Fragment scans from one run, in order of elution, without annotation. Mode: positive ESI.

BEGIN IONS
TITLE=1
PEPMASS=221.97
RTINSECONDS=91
84.96 33
102.96 30
116.93 63
125.99 31
134.95 100
135.94 53
136.94 32
152.95 87
153.09 28
158.97 29
162.94 37
165.92 29
166.44 29
174.95 32
176.98 36
183.31 33
201.93 31
216.96 29
END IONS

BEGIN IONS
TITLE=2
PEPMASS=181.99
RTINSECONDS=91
88.95 47
106.96 53
113.96 37
115.97 28
116.93 27
118.94 25
122.95 36
124.97 35
133.98 100
134.03 26
134.94 51
136.94 25
138.97 25
140.96 33
142.99 29
145.49 26
156.96 26
176.98 28
END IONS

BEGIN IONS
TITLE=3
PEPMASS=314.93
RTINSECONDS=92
186.92 46
195.90 43
196.91 46
214.86 49
218.94 46
233.90 52
241.39 44
245.90 61
260.89 86
263.91 86
266.94 59
276.90 75
278.90 63
281.90 50
294.93 75
296.92 100
298.90 46
304.40 60
END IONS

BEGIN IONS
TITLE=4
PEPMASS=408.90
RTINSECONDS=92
216.02 42
273.87 49
292.90 47
294.88 44
302.88 48
303.90 55
310.92 62
319.37 45
320.90 64
329.88 81
335.20 53
335.54 50
340.39 42
341.25 43
362.38 53
370.89 100
378.40 46
388.90 47
END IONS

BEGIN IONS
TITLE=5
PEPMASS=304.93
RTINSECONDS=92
109.10 66
192.91 46
194.91 59
204.88 51
225.95 49
227.88 61
234.92 48
236.88 54
237.88 100
245.90 65
259.97 52
263.91 59
267.92 49
269.94 47
270.92 50
281.92 46
282.92 42
286.93 43
END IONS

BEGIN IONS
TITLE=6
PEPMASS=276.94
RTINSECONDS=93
84.96 27
134.94 100
152.96 45
180.95 59
182.41 26
191.94 23
201.95 21
213.92 23
216.97 29
219.92 21
221.93 34
230.93 29
234.94 30
236.96 23
237.93 21
247.42 22
252.92 21
259.96 32
END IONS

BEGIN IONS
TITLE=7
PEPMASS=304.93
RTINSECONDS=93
162.94 50
194.91 31
199.92 32
204.94 31
218.90 31
227.88 48
229.94 31
237.88 34
243.92 31
245.90 68
247.42 28
251.92 30
255.89 30
262.93 37
263.90 100
269.92 52
270.42 31
277.06 30
END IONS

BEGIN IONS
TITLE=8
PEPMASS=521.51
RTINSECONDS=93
349.90 33
389.81 40
394.18 31
395.49 100
399.37 31
399.82 32
425.85 33
427.34 33
430.81 31
432.82 34
435.50 31
442.48 89
458.79 36
463.81 31
494.82 32
498.49 41
500.51 60
507.49 60
END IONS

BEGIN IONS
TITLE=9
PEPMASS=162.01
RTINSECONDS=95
88.95 47
97.96 27
97.99 20
98.46 20
106.96 16
110.96 26
115.97 100
116.93 71
118.94 17
122.96 19
124.97 100
133.98 59
134.94 21
136.95 29
142.99 28
145.95 22
152.95 22
156.96 27
END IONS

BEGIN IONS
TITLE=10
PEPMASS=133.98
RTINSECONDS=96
88.95 55
97.96 32
106.96 37
109.97 6
110.98 16
115.98 19
116.47 6
116.93 42
117.93 12
118.96 16
120.08 15
121.09 12
121.95 16
122.96 13
124.98 33
128.99 14
133.98 100
134.12 7
END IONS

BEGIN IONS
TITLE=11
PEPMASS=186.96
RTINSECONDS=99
97.99 45
106.96 32
116.47 44
122.97 35
125.48 37
125.97 100
133.98 61
134.48 36
134.95 38
134.98 33
140.96 82
142.99 41
143.49 37
143.98 42
156.97 48
174.97 33
176.98 43
186.97 35
END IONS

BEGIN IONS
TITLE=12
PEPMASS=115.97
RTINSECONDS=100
88.95 42
97.08 9
97.96 100
97.99 66
END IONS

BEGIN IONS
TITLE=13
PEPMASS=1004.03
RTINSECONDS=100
57.43 6
99.98 10
381.26 12
427.29 5
768.65 18
774.08 19
855.11 16
890.72 9
898.54 10
920.65 16
924.05 12
926.88 7
944.00 100
944.22 6
945.00 38
945.05 15
945.99 12
946.46 5
END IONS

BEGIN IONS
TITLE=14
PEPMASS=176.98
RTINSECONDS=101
100.95 22
116.93 36
120.96 44
121.07 22
121.94 28
122.95 82
123.95 40
134.94 46
138.96 56
140.96 88
141.10 24
156.97 37
157.96 32
158.97 100
161.06 23
168.97 23
174.97 47
176.98 47
END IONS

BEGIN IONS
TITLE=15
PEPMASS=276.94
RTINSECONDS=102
101.95 38
133.98 36
134.94 100
152.95 33
160.99 32
167.92 28
180.95 27
194.91 30
200.94 47
203.91 30
209.96 28
213.48 29
216.94 44
230.92 28
234.95 49
238.92 30
239.94 34
241.88 29
END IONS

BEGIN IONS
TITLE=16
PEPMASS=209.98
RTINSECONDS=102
88.95 27
106.96 100
115.97 59
120.96 29
122.95 65
124.97 43
133.98 89
134.98 32
140.96 86
142.96 34
142.98 63
150.96 40
158.97 63
172.97 54
174.98 28
176.90 30
176.98 58
180.93 32
END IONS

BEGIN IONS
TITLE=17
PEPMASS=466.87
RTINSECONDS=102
212.92 24
310.91 48
316.85 22
331.23 25
343.34 23
352.87 48
354.27 29
357.20 23
361.84 24
368.89 28
370.88 100
390.91 22
404.86 32
407.38 25
409.47 26
416.87 23
446.86 27
449.18 25
END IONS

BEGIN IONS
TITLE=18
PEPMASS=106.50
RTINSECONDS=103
97.99 100
END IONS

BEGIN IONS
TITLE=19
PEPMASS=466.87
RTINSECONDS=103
287.39 54
311.49 52
316.85 83
319.17 62
323.54 52
334.86 71
336.93 53
352.88 100
357.21 51
357.87 56
359.26 55
361.47 60
368.89 79
370.89 85
372.88 51
397.35 66
407.83 73
435.49 52
END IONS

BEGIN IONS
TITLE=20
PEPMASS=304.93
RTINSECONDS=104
106.96 41
134.94 62
140.92 39
162.93 39
171.58 47
196.88 40
208.43 47
216.91 43
224.91 52
225.89 41
229.40 44
238.88 41
245.90 52
248.93 40
261.91 48
263.91 100
270.92 46
290.89 40
END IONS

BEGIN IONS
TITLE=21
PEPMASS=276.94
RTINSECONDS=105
98.00 25
116.93 35
118.95 25
134.94 100
152.96 41
155.92 26
180.95 24
182.95 24
183.94 24
192.94 29
194.91 35
196.91 27
212.91 24
216.95 25
218.93 26
222.93 29
231.93 55
239.93 26
END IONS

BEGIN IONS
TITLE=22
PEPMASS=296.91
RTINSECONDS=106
150.90 53
158.93 88
168.90 62
192.94 58
201.45 58
212.93 60
212.95 56
213.46 53
217.43 68
222.43 55
229.09 54
231.93 52
232.89 56
233.91 63
260.89 97
280.92 58
281.90 58
296.92 100
END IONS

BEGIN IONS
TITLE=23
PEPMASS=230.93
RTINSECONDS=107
99.99 63
100.08 56
120.95 51
144.00 74
150.92 49
153.08 53
156.42 63
168.92 52
173.94 54
173.97 52
174.93 55
175.43 49
185.99 60
186.43 60
186.94 100
191.94 60
200.95 57
230.93 50
END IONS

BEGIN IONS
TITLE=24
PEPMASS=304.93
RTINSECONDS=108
106.97 42
113.02 42
187.40 49
209.87 62
212.92 38
224.90 65
227.89 88
229.88 50
237.88 65
241.45 46
251.92 42
253.91 49
263.90 100
265.91 41
270.91 38
277.37 38
277.40 42
292.91 44
END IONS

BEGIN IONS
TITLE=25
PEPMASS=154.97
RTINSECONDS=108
88.95 41
97.96 30
106.96 42
115.97 75
116.93 49
117.48 31
118.93 25
120.94 29
124.98 39
127.94 32
128.96 28
133.98 99
134.01 26
134.48 37
134.94 100
142.98 74
145.95 35
152.96 53
END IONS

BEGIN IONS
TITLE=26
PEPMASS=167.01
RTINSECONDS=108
95.05 39
96.02 23
99.46 34
108.96 34
116.93 35
124.98 33
126.10 28
126.97 33
132.91 26
134.94 100
134.98 39
136.95 89
138.04 25
138.95 27
142.99 37
143.99 36
156.49 35
165.48 31
END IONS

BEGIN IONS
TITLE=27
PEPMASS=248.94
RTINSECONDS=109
112.93 37
134.94 46
140.96 35
155.47 39
155.92 40
158.93 76
164.93 38
167.92 37
172.97 33
174.96 34
182.93 43
191.95 100
194.92 36
195.91 38
200.95 37
201.45 44
212.92 40
221.93 44
END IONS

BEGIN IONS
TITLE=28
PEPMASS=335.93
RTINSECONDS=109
188.92 58
197.94 100
208.90 61
212.92 57
242.90 66
251.92 65
255.88 58
257.87 70
260.87 86
272.89 72
274.92 99
276.92 70
292.87 62
294.91 58
297.91 60
299.91 64
300.40 58
312.91 90
END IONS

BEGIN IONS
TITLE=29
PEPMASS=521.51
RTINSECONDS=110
292.90 45
365.87 48
377.49 44
378.31 50
382.82 46
386.50 60
386.85 47
386.99 43
408.83 46
414.81 61
424.50 75
428.78 55
442.38 43
442.49 63
451.49 100
456.83 48
507.52 56
519.31 50
END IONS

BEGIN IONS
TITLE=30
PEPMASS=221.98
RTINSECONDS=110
100.99 26
101.95 27
114.97 29
115.92 29
116.93 100
117.49 29
118.93 23
119.96 31
122.95 22
125.99 27
134.94 98
146.92 22
152.95 43
171.46 24
185.46 33
189.93 22
196.95 25
204.91 26
END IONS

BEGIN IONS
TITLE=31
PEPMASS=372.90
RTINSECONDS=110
121.02 47
230.87 46
250.89 53
258.86 45
264.85 48
264.88 46
266.90 48
271.43 47
276.40 54
282.85 45
288.60 57
296.90 53
302.88 49
306.97 52
339.90 46
346.88 47
354.89 100
362.30 51
END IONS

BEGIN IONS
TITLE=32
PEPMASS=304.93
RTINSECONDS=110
176.41 27
184.98 28
193.39 24
201.45 27
207.39 25
207.43 28
208.43 24
225.38 25
226.39 26
227.89 31
243.92 26
244.95 29
245.90 43
262.89 24
263.91 100
269.00 27
278.95 29
281.91 32
END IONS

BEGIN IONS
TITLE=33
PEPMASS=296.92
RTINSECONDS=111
134.94 47
155.92 44
162.93 42
177.93 49
185.91 42
190.90 40
195.91 44
212.92 42
216.39 46
220.89 42
224.89 53
230.94 42
236.92 88
260.90 66
260.93 46
268.42 44
278.91 71
296.92 100
END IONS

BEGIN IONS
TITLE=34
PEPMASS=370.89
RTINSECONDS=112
198.96 83
230.94 65
271.42 61
275.87 65
293.90 56
300.92 56
305.99 68
311.86 72
313.48 65
319.39 73
319.89 67
320.89 58
321.87 65
328.55 67
341.88 64
354.89 100
354.92 82
370.89 61
END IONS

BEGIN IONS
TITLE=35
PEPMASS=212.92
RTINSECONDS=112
88.95 26
97.96 46
106.96 44
115.97 32
116.93 19
124.97 46
133.98 100
134.48 31
134.94 21
134.98 26
138.95 18
142.99 65
143.49 31
145.95 14
158.97 16
172.97 14
194.91 20
212.92 26
END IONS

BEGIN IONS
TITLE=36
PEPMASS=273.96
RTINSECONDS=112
152.11 40
158.93 100
191.94 47
194.91 40
198.94 43
210.94 41
211.92 45
212.92 48
214.86 41
214.93 40
221.93 63
224.89 47
230.93 83
234.92 41
234.96 41
238.92 46
241.24 48
270.92 43
END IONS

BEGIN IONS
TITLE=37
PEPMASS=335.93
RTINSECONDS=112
128.99 28
163.04 28
211.11 29
216.54 32
224.89 29
232.94 29
254.61 36
262.41 34
264.90 28
270.92 33
271.94 28
276.90 38
289.90 28
294.90 41
297.90 31
312.91 100
313.11 33
317.94 42
END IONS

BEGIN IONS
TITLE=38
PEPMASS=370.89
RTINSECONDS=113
105.07 47
230.93 49
240.97 45
253.92 50
254.88 46
255.48 47
261.91 58
263.87 54
283.41 45
284.39 49
288.90 47
291.40 53
301.40 46
311.36 46
329.87 58
332.86 58
354.89 100
364.99 47
END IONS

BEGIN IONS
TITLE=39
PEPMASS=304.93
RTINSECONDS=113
124.97 23
162.94 25
194.91 25
199.42 25
204.43 28
205.46 22
215.90 23
216.93 23
224.90 22
227.89 29
230.93 41
233.89 22
237.88 37
240.85 23
244.92 24
263.91 100
264.90 25
271.42 24
END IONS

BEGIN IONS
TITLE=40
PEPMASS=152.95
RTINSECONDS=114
98.95 19
107.47 23
113.96 23
116.93 88
117.93 19
118.22 12
118.92 19
118.94 21
123.00 8
134.94 100
135.10 21
135.94 22
136.11 23
136.79 11
139.95 18
142.99 31
148.95 10
152.96 18
END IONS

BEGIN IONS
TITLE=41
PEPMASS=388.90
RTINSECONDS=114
245.91 58
260.36 75
262.44 58
271.42 57
276.89 97
290.90 58
292.90 100
294.91 100
297.43 66
297.91 61
321.39 65
327.88 57
328.91 59
329.90 83
333.90 91
340.89 65
350.88 70
372.91 60
END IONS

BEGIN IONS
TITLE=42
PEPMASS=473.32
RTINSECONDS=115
248.94 52
308.91 61
319.87 46
329.89 50
350.82 48
366.88 52
367.88 50
368.89 50
373.38 56
384.88 52
392.82 51
399.83 48
403.32 52
408.86 50
413.26 100
426.81 53
456.83 48
473.32 71
END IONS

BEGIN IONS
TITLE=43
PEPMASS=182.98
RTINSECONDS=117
88.95 19
97.96 40
97.97 19
101.95 22
106.96 34
114.04 19
115.97 46
116.93 38
120.94 29
124.97 20
127.94 29
133.98 100
134.94 66
142.98 33
143.49 30
154.99 18
156.96 35
163.97 20
END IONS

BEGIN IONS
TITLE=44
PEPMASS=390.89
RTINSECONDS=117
192.90 58
197.92 73
215.95 57
255.90 57
256.83 53
258.88 92
270.90 61
275.35 56
276.89 92
307.51 76
316.85 78
317.85 58
330.92 74
338.07 55
354.88 84
356.89 100
366.88 64
370.88 71
END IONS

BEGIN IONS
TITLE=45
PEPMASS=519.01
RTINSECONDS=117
302.86 48
342.36 63
360.89 54
387.33 51
398.22 57
399.86 61
415.87 51
420.36 59
420.82 58
424.48 49
428.84 64
432.35 49
439.33 66
442.48 51
445.18 55
464.81 60
480.50 100
498.49 58
END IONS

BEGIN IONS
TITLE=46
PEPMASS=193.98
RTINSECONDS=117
88.96 48
110.98 34
116.93 92
122.95 39
128.96 23
134.94 100
136.93 21
138.95 38
140.96 42
141.96 36
151.94 42
154.99 40
156.97 39
158.97 24
166.94 35
168.92 22
176.98 30
188.98 28
END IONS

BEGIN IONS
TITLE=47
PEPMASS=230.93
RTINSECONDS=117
115.97 57
154.96 52
165.97 53
169.94 52
173.93 74
177.89 49
178.89 49
178.93 48
179.05 56
194.91 51
195.91 57
196.94 52
199.43 52
200.95 100
204.90 53
208.43 55
212.92 48
216.93 53
END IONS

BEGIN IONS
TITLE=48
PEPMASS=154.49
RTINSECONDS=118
88.95 12
97.96 47
106.97 34
107.05 11
115.97 50
116.47 12
116.93 100
117.93 18
118.93 17
124.97 34
128.96 11
133.98 32
134.94 38
136.97 16
137.11 13
142.45 11
142.99 24
152.96 22
END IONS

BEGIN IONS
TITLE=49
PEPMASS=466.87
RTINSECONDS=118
232.59 52
283.40 48
292.90 45
314.84 46
322.88 53
334.86 53
336.86 69
352.88 91
357.87 51
368.90 64
369.89 69
370.88 100
376.86 49
409.83 55
410.89 45
411.41 50
428.84 50
443.17 52
END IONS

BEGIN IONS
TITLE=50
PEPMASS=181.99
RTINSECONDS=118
84.98 18
88.95 29
101.95 37
106.97 36
111.97 19
115.97 17
116.93 48
117.07 17
118.97 15
124.05 47
124.98 17
125.06 15
133.98 45
134.94 33
140.96 35
142.98 100
153.97 16
163.97 19
END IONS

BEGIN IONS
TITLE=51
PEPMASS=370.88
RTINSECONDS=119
194.94 91
225.90 50
250.93 48
251.03 47
251.91 67
262.51 48
269.61 47
275.06 52
279.37 54
282.89 48
290.90 57
298.87 52
301.40 65
320.87 47
351.87 52
354.89 100
363.37 49
370.89 83
END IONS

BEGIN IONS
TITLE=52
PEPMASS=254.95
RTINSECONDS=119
158.93 54
164.97 67
169.92 65
177.43 53
198.92 64
200.92 100
211.97 49
212.92 72
213.92 54
216.94 81
220.93 59
222.93 57
234.94 84
235.94 81
236.94 79
239.94 98
240.45 52
252.95 69
END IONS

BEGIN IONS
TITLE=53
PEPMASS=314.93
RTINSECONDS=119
114.98 52
143.09 51
162.94 52
195.92 50
196.92 57
203.92 50
226.91 63
227.89 52
245.89 50
265.81 68
267.12 69
270.90 58
273.89 79
276.90 72
276.92 67
278.91 100
295.93 90
314.93 56
END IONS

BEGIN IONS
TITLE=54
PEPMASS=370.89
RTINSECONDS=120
112.53 54
167.43 54
195.44 50
248.94 50
270.98 59
272.89 50
275.40 59
276.37 100
290.91 54
291.40 50
291.91 50
297.89 66
302.38 58
313.37 56
332.86 90
350.79 70
354.89 96
359.25 50
END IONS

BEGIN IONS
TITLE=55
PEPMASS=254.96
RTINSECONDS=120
97.99 31
171.04 32
177.91 38
183.91 49
195.92 33
198.92 69
198.98 37
200.93 98
201.92 98
211.90 34
216.93 43
218.94 66
230.94 35
234.95 94
236.95 100
237.97 32
239.94 32
248.95 33
END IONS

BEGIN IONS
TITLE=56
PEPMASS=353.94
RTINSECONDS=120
194.91 44
212.92 100
214.92 49
220.02 48
230.93 43
244.88 46
246.38 44
256.90 45
261.94 46
267.84 50
276.88 44
277.42 57
290.90 57
291.41 57
294.90 71
296.91 46
310.42 68
327.86 44
END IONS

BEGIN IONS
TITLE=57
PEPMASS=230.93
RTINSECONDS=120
100.98 51
105.94 55
106.96 60
132.91 96
133.98 96
134.95 63
172.41 73
174.43 64
178.92 58
181.41 55
188.41 53
191.94 100
194.91 54
200.95 55
201.95 60
205.52 54
208.42 58
214.96 59
END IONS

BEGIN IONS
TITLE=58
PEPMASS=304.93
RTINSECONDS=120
185.90 51
198.87 51
199.06 42
206.89 42
212.92 74
213.93 67
216.40 51
221.93 42
225.40 43
226.89 45
227.88 65
234.93 72
235.41 45
237.88 78
245.90 72
249.92 53
263.91 100
268.91 46
END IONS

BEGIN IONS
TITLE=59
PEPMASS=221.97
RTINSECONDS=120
131.01 37
134.94 100
137.13 39
143.96 42
152.95 53
154.98 41
158.97 56
162.94 36
163.47 36
170.96 36
175.13 36
175.54 36
191.92 39
193.94 37
198.96 38
199.93 39
209.92 36
217.08 41
END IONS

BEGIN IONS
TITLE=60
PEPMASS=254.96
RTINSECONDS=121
121.06 34
145.01 32
178.07 31
183.91 48
186.94 30
198.92 61
200.93 78
201.92 33
204.01 31
213.92 31
216.93 65
218.94 80
234.95 66
236.94 100
237.95 38
239.94 39
252.95 40
254.96 45
END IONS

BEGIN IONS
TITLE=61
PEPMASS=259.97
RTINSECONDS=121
106.97 42
115.97 42
124.97 38
133.98 44
164.93 54
182.92 37
190.42 36
198.92 46
199.42 39
207.94 37
208.43 39
216.93 37
218.94 67
225.94 36
227.41 37
234.94 61
236.95 100
244.94 37
END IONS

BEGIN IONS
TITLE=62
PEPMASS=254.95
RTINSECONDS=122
140.92 25
158.93 30
165.12 27
183.92 27
185.90 24
198.92 35
200.92 53
203.92 39
212.92 24
218.94 52
223.92 27
234.41 26
234.94 27
236.95 100
239.93 39
252.95 34
254.89 24
254.95 50
END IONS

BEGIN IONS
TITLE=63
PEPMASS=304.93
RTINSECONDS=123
132.93 37
175.89 35
182.95 34
194.89 44
202.86 36
212.93 47
215.14 34
215.89 44
216.90 38
222.00 39
226.91 53
233.90 44
237.88 52
243.42 36
260.92 47
263.91 100
269.93 36
277.42 46
END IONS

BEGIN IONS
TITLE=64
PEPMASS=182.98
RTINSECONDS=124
88.95 100
101.95 46
105.07 34
106.96 99
113.96 36
115.97 96
116.94 33
120.95 36
122.95 56
124.05 54
124.98 42
125.97 36
133.98 67
134.94 57
135.96 33
142.99 35
156.97 50
164.46 38
END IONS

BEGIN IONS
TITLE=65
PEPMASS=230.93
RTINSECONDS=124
116.08 57
158.93 51
160.91 45
166.45 52
168.94 50
173.93 48
177.91 94
182.95 46
183.99 45
189.98 53
191.94 91
193.89 45
194.91 85
200.94 47
202.45 49
208.44 52
212.92 68
230.93 100
END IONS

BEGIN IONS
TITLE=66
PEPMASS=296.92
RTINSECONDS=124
101.96 55
162.95 55
186.93 54
191.06 50
201.89 56
212.92 64
226.95 51
227.94 55
229.91 52
231.43 48
234.91 52
241.94 52
242.90 53
269.92 55
270.92 47
272.92 48
278.91 57
296.92 100
END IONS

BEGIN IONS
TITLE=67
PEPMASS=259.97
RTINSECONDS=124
116.97 27
124.97 67
133.98 56
142.99 31
144.08 27
172.92 30
183.96 28
198.92 28
200.93 25
218.42 30
218.94 46
220.90 29
230.93 27
236.95 100
237.96 43
238.41 31
253.96 26
254.96 31
END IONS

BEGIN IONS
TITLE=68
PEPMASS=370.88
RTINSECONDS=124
194.92 46
213.00 46
215.89 48
251.91 50
260.84 43
264.88 50
276.92 57
288.39 48
289.40 43
295.44 51
301.92 43
305.85 47
316.84 43
316.89 44
326.31 49
336.88 100
337.91 43
354.89 56
END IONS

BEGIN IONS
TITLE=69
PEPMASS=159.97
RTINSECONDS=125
101.95 37
103.74 17
112.92 32
116.92 39
122.95 38
126.96 31
128.99 48
129.83 25
134.94 40
134.98 47
135.98 100
136.97 46
137.98 17
140.96 33
146.09 14
152.95 35
156.98 13
159.97 38
END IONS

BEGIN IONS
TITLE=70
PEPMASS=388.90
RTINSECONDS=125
147.06 80
149.03 99
152.95 54
239.94 71
255.37 75
259.87 61
266.84 58
276.88 92
285.86 67
290.90 100
291.34 61
296.85 55
297.90 76
314.86 83
316.85 63
334.87 65
350.87 55
370.89 67
END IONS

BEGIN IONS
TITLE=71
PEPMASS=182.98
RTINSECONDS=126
88.95 27
97.96 28
99.94 26
101.95 26
106.96 71
107.96 24
115.97 32
118.94 26
124.98 43
133.98 65
134.94 69
134.99 24
138.95 49
142.99 100
145.95 25
152.95 32
154.96 27
172.97 26
END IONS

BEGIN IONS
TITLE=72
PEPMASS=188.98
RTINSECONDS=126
100.99 45
101.99 43
113.00 48
130.07 53
132.89 37
133.96 45
134.10 39
134.94 83
140.96 39
153.97 55
154.95 41
158.97 81
159.98 38
160.96 46
168.93 51
170.96 45
176.98 100
178.98 49
END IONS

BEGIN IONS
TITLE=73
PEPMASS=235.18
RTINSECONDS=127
97.99 29
133.91 34
157.95 32
158.93 30
168.93 33
177.27 30
178.42 33
193.97 34
196.94 30
198.92 82
200.93 100
209.96 31
216.94 50
217.94 33
222.95 30
230.93 72
232.46 30
234.94 71
END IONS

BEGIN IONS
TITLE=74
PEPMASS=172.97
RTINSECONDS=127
89.45 23
98.46 22
98.96 22
106.96 46
114.46 27
115.97 23
116.93 33
124.98 100
125.97 26
132.01 22
133.98 49
134.48 43
134.94 27
138.95 63
142.98 24
152.95 29
154.96 26
156.96 87
END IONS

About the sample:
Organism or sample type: Homo sapiens
Instrument: maXis
Study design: Mucus samples from cystic fibrosis patients (paired lung and sinus), non-CF sinusitis patients and healthy controls were profiled by LC-MS/MS. The design allows comparing sample site (lung vs sinus) within patients.
Preparation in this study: Mucus samples analysed by UPLC-MS/MS on a maXis QTOF instrument.
Material: sinus mucus
Dataset: CF sinusitis samples
Keywords: cystic fibrosis, sinusitis, sputum
